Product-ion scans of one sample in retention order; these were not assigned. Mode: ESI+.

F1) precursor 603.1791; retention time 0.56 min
166.069|42
175.025|42
177.105|61
206.057|74
206.990|46
213.083|46
260.978|55
313.047|44
313.088|1000
313.299|105
314.089|144
316.266|39
380.006|68
391.039|61
395.949|44
476.564|39
491.529|68
511.099|50
528.052|70
547.729|35
587.066|79

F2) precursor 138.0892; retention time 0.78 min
100.023|96
116.941|103
121.007|53
126.965|209
136.073|83
138.091|1000

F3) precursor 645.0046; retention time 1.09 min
220.960|971
304.070|543
346.988|686
363.178|543
413.979|600
435.983|686
445.981|714
468.797|1000
487.474|1000
501.014|600
520.842|543
528.656|800
536.580|657
538.910|800
585.103|514
606.803|600
611.947|829
643.026|514

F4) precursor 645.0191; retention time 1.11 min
210.990|247
247.925|284
308.991|407
310.919|271
364.760|444
367.393|333
377.248|506
397.920|259
404.142|333
412.342|222
423.985|309
454.088|407
486.883|259
503.666|481
520.910|284
523.142|346
530.888|247
542.914|309
596.812|210
641.507|346
645.016|1000

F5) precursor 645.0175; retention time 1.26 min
169.060|186
251.994|216
258.029|175
288.853|186
320.777|165
321.108|206
352.072|258
391.777|186
395.286|216
445.526|196
473.977|216
480.036|299
499.991|278
506.705|175
516.786|443
523.656|186
536.663|165
544.503|227
570.559|330
576.283|186
589.053|309
642.013|165
643.252|258
645.020|1000

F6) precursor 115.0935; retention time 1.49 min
97.067|795
115.092|1000

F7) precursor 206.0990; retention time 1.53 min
84.956|35
99.985|34
118.063|141
130.069|72
133.082|35
143.069|34
144.078|67
146.058|504
147.027|56
159.092|67
160.042|27
170.059|29
187.075|39
188.070|1000
189.072|122

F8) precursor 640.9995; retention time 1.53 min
128.877|439
187.052|364
214.920|879
290.002|591
342.774|500
375.822|273
412.945|409
494.670|273
511.030|288
517.022|348
524.646|333
563.961|742
582.708|318
601.448|424
602.023|1000
603.024|273
606.655|318

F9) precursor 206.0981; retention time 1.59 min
81.070|42
118.062|139
119.065|21
121.967|28
132.058|20
142.062|54
143.070|33
143.989|27
144.076|105
145.922|50
146.058|571
146.962|27
159.088|82
165.090|27
170.068|37
171.959|27
188.027|26
188.069|1000
189.070|101
203.136|31

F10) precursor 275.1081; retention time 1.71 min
167.979|31
183.059|33
183.904|32
188.973|39
189.996|36
194.018|42
200.916|31
201.060|61
220.881|26
228.958|89
240.057|32
251.994|31
252.960|35
270.988|26
275.110|1000

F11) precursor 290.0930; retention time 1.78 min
108.959|154
134.939|221
145.018|317
161.992|211
192.104|327
194.114|337
195.052|365
200.073|202
210.953|365
213.864|221
227.201|192
231.087|1000
233.033|192
233.076|375
235.939|327
242.984|327
247.077|288
257.932|250
258.048|327
263.051|192
273.095|461
275.121|154
287.892|154

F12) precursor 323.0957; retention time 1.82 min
113.968|49
116.029|44
118.999|55
139.959|62
178.152|75
181.032|68
181.086|97
182.043|42
186.918|71
187.024|99
189.044|148
192.899|51
207.045|113
230.030|51
233.066|292
235.038|35
245.900|84
251.079|159
265.079|57
268.026|79
275.168|42
276.901|49
277.093|1000
277.302|35
277.970|91
280.116|35
280.227|49
281.032|62
294.119|46
295.113|68
304.867|40
313.860|68
320.989|46
321.212|53

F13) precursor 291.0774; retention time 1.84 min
107.084|58
116.068|58
133.017|86
136.073|71
148.981|98
177.044|62
187.072|71
202.235|74
203.091|55
205.015|83
217.987|58
221.067|154
243.919|111
247.084|65
248.976|55
249.042|71
266.947|114
289.087|1000
291.078|782

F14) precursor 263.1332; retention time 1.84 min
76.065|33
133.079|17
168.113|28
177.041|18
177.956|12
191.070|14
200.011|17
217.085|15
222.881|14
224.262|17
226.088|26
258.019|13
260.843|19
261.046|17
261.129|1000
263.135|213

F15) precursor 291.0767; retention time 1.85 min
104.006|48
113.034|50
116.856|67
136.074|78
140.068|61
150.996|88
159.028|147
159.071|69
177.037|61
179.038|40
180.066|86
191.095|55
199.981|44
203.056|134
205.013|40
207.057|69
215.080|61
218.076|48
221.065|74
227.204|46
227.964|50
229.966|38
231.081|95
232.093|42
241.003|38
249.101|44
251.151|63
252.894|38
262.113|71
265.094|113
267.081|48
269.078|48
269.124|48
289.088|861
289.176|65
291.079|1000

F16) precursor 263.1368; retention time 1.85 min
81.070|21
84.954|15
94.859|37
158.998|22
163.052|13
164.032|12
164.998|18
169.121|17
176.983|17
200.224|15
202.856|18
207.033|20
212.070|20
216.935|26
220.858|27
239.965|17
246.035|14
246.114|27
261.128|1000
263.135|259

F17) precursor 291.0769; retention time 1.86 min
116.064|29
131.924|45
134.973|32
159.070|39
168.107|40
169.009|40
171.034|61
177.042|76
186.997|32
203.058|39
204.972|37
205.015|50
205.038|39
210.842|32
221.073|84
225.067|32
228.120|26
231.078|53
232.078|34
234.131|39
235.078|50
241.978|42
245.953|40
249.044|36
249.184|39
253.093|34
268.016|55
289.088|1000
291.073|385

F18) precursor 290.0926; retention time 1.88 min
86.096|140
115.005|201
135.040|152
155.068|159
157.897|110
178.990|134
221.070|134
227.199|134
230.128|128
231.082|329
242.976|159
244.088|146
245.009|122
249.056|104
250.184|146
256.062|159
288.144|165
290.089|1000

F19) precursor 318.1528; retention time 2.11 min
116.067|173
136.913|205
156.077|160
173.031|109
180.076|154
195.115|122
201.119|250
215.991|147
256.899|154
264.137|128
266.044|147
275.107|173
276.064|109
290.071|167
291.013|173
293.949|147
294.013|122
302.114|154
311.913|115
316.147|167
316.213|122
318.152|1000

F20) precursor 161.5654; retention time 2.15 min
89.058|108
95.020|131
100.989|93
104.029|301
105.031|116
113.034|205
113.963|124
116.107|70
116.974|62
117.035|189
118.870|147
118.997|66
126.043|1000
135.044|131
137.002|77
139.050|984
143.001|85
145.016|374
146.022|127
148.057|371
150.051|104

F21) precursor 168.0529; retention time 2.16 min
84.957|85
95.024|20
100.985|15
107.067|18
108.947|15
112.014|20
113.035|12
113.949|16
116.959|43
120.024|25
125.987|24
126.041|49
133.013|19
135.040|15
137.037|20
139.049|170
144.950|20
145.012|30
146.037|41
147.040|39
148.056|35
149.063|18
150.049|15
151.096|23
155.045|63
165.811|11
168.053|1000

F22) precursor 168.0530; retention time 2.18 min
82.011|14
84.958|19
104.029|25
108.007|12
113.036|9
114.964|9
117.039|37
121.080|12
125.984|7
126.042|90
133.033|11
135.048|21
136.048|11
139.048|116
139.978|7
143.995|10
147.043|18
149.032|15
151.005|9
151.024|10
155.037|12
159.030|12
161.997|12
168.054|1000

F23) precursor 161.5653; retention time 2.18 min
100.990|177
114.948|56
117.040|90
125.030|56
126.044|354
128.043|90
128.976|95
135.117|51
139.051|1000
139.999|80
140.056|92
145.020|291
148.055|201
149.058|73
152.058|104

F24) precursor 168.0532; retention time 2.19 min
84.960|8
91.016|11
95.018|11
97.991|10
102.968|6
108.031|11
112.018|9
112.035|10
114.970|8
116.963|7
117.033|21
118.999|10
121.082|9
124.026|7
126.042|63
127.931|13
133.022|7
133.030|10
135.046|17
139.031|20
139.051|115
139.983|8
141.173|5
145.030|10
146.042|52
147.032|8
148.053|26
149.020|10
149.965|8
154.027|7
155.045|10
158.993|7
168.053|1000

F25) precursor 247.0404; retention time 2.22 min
86.094|757
125.089|892
143.046|811
203.880|730
220.099|541
223.094|892
235.052|1000

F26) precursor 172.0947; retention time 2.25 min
84.957|71
88.981|102
113.024|68
117.012|170
126.016|86
126.088|217
127.098|42
128.029|94
130.996|55
135.020|134
150.016|149
155.010|60
172.095|1000

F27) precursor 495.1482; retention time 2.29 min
86.095|76
159.076|69
176.119|60
180.098|115
183.085|62
200.112|57
204.093|64
214.071|76
215.068|76
239.087|69
257.149|57
265.100|57
265.993|60
273.056|64
274.115|112
307.191|64
309.210|67
319.177|57
331.013|79
335.139|69
345.213|62
357.065|69
357.945|64
375.194|112
377.170|57
394.105|57
395.668|57
402.681|76
408.041|79
416.206|84
432.069|62
448.148|81
492.265|64
493.177|131
493.223|191
495.146|1000

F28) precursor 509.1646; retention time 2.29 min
95.084|41
151.029|34
192.030|37
195.056|60
198.087|44
206.103|47
214.069|43
218.040|32
232.046|32
234.083|41
239.082|59
259.111|37
275.080|37
282.142|31
289.097|44
291.873|31
305.000|38
306.121|38
314.969|41
342.960|31
376.208|38
388.213|40
393.200|32
394.039|31
394.211|34
407.880|32
414.226|31
426.499|48
429.164|94
432.123|34
465.189|32
471.411|53
485.808|35
492.208|32
499.594|51
509.165|1000

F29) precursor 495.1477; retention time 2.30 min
130.081|56
141.147|42
145.087|55
149.013|41
177.134|29
188.988|41
189.115|29
257.136|31
283.118|31
289.681|33
306.967|29
315.166|31
317.798|29
321.116|33
336.051|33
337.099|31
341.107|34
371.009|31
373.105|31
375.050|42
375.198|139
388.868|31
393.978|29
411.949|29
427.703|37
433.279|31
453.684|31
457.215|31
460.174|31
474.193|32
477.184|33
479.157|42
492.188|46
493.174|73
493.218|84
495.146|1000

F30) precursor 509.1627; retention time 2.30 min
82.943|77
158.118|75
177.111|57
195.051|57
201.127|54
208.093|100
215.137|86
217.040|129
239.088|54
242.119|72
282.001|60
283.112|72
297.021|72
313.087|54
319.181|57
330.125|66
330.875|63
331.161|89
343.086|52
356.982|95
357.982|60
377.193|54
379.180|109
379.986|80
402.078|158
420.127|54
423.992|83
445.988|52
478.212|80
481.682|72
483.055|66
485.037|60
491.240|69
500.102|60
507.211|60
509.163|1000

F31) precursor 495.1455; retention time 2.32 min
121.091|44
130.084|49
142.933|36
146.053|42
149.037|32
153.089|47
179.121|33
184.077|63
186.085|38
189.042|32
222.014|41
228.132|48
239.075|33
261.138|41
270.951|41
271.022|36
277.160|41
292.064|32
308.856|39
327.103|41
345.086|48
367.818|35
375.197|105
388.138|38
395.160|49
398.056|44
413.148|39
415.195|33
419.237|38
422.033|42
441.660|82
446.076|38
466.146|44
476.218|41
493.226|253
495.145|1000

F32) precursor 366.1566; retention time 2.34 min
141.055|69
145.020|69
153.061|73
154.807|83
164.072|149
179.143|101
182.076|188
193.049|59
213.121|87
215.847|66
249.157|56
250.004|73
254.101|83
263.104|76
267.121|59
275.134|66
280.052|94
286.164|73
300.883|83
323.226|132
327.018|80
339.093|73
339.160|76
349.210|62
364.169|420
366.158|1000

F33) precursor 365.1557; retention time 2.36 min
305.156|85
306.158|14
363.162|1000
365.157|211

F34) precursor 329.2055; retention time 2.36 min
87.041|28
89.058|1000
90.061|53
131.069|17
133.084|957
134.087|93
151.094|13
177.111|387
178.114|62
195.119|19
221.138|93
222.140|20
239.148|58
240.150|14
265.162|10
283.174|76
284.177|19
327.201|865
329.206|43

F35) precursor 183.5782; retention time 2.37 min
92.982|24
97.065|23
97.967|63
100.989|59
101.991|31
104.029|24
113.031|30
113.957|68
115.978|65
117.036|72
124.987|22
126.044|70
128.937|38
139.051|568
141.955|120
145.016|168
146.023|28
148.057|118
159.950|56
159.967|59
161.063|1000
163.026|140
164.033|21
171.812|57
181.038|77

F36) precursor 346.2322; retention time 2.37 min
89.058|445
90.061|19
133.084|474
134.088|44
177.111|177
178.114|27
183.075|43
221.137|48
239.149|35
283.176|30
284.180|12
309.185|14
327.200|1000
328.203|283
329.206|29
344.228|67

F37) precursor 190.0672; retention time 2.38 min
104.030|16
117.040|55
121.965|29
125.097|24
126.041|76
131.952|11
135.048|18
138.031|37
138.982|33
139.052|96
141.053|16
143.000|12
144.043|19
144.987|16
145.013|24
146.039|38
147.018|16
147.966|11
148.056|67
149.963|15
152.061|46
159.050|36
161.064|242
163.027|45
167.034|16
168.055|38
171.126|20
182.041|12
190.066|1000

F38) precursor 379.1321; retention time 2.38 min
118.032|15
149.170|20
163.025|22
177.005|16
177.124|16
189.040|32
207.053|84
221.069|36
231.058|17
233.068|67
234.084|18
240.878|16
249.034|16
250.006|16
251.076|27
261.056|22
263.139|15
265.092|21
266.058|15
268.118|16
277.094|128
278.097|28
283.050|16
293.068|18
299.081|16
299.134|16
319.137|183
320.130|15
321.118|20
332.804|17
359.127|19
375.441|16
376.128|18
376.670|22
377.141|1000
379.132|837

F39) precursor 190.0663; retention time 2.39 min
95.084|18
117.037|80
126.041|102
131.000|17
135.049|26
137.024|27
139.051|107
139.981|17
145.016|80
150.045|20
150.086|14
152.056|51
152.080|19
160.070|17
161.063|311
163.026|57
165.946|20
167.972|16
168.053|86
170.041|17
190.066|1000

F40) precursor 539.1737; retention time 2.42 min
113.055|50
172.135|50
187.020|48
193.987|64
203.033|40
234.146|46
235.992|42
239.085|122
261.006|52
266.153|62
267.016|76
296.047|48
301.124|60
336.904|68
347.209|56
349.967|54
363.827|64
363.976|64
373.231|48
385.281|56
395.019|70
419.224|202
420.236|100
421.211|42
426.524|58
430.667|82
444.419|68
461.257|44
514.779|66
521.273|74
537.141|72
537.171|48
537.217|46
537.252|58
537.308|42
539.172|1000

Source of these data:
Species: Homo sapiens
Instrument: maXis impact HD
Study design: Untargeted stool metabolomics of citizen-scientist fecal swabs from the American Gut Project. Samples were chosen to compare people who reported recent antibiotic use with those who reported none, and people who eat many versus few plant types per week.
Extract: 90% ethanol-water
Method: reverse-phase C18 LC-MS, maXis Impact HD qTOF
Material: stool (fecal swab)
Project: American Gut Phase 1 - Metabolomics
Tags: human, stool, fecal, metabolome
Repository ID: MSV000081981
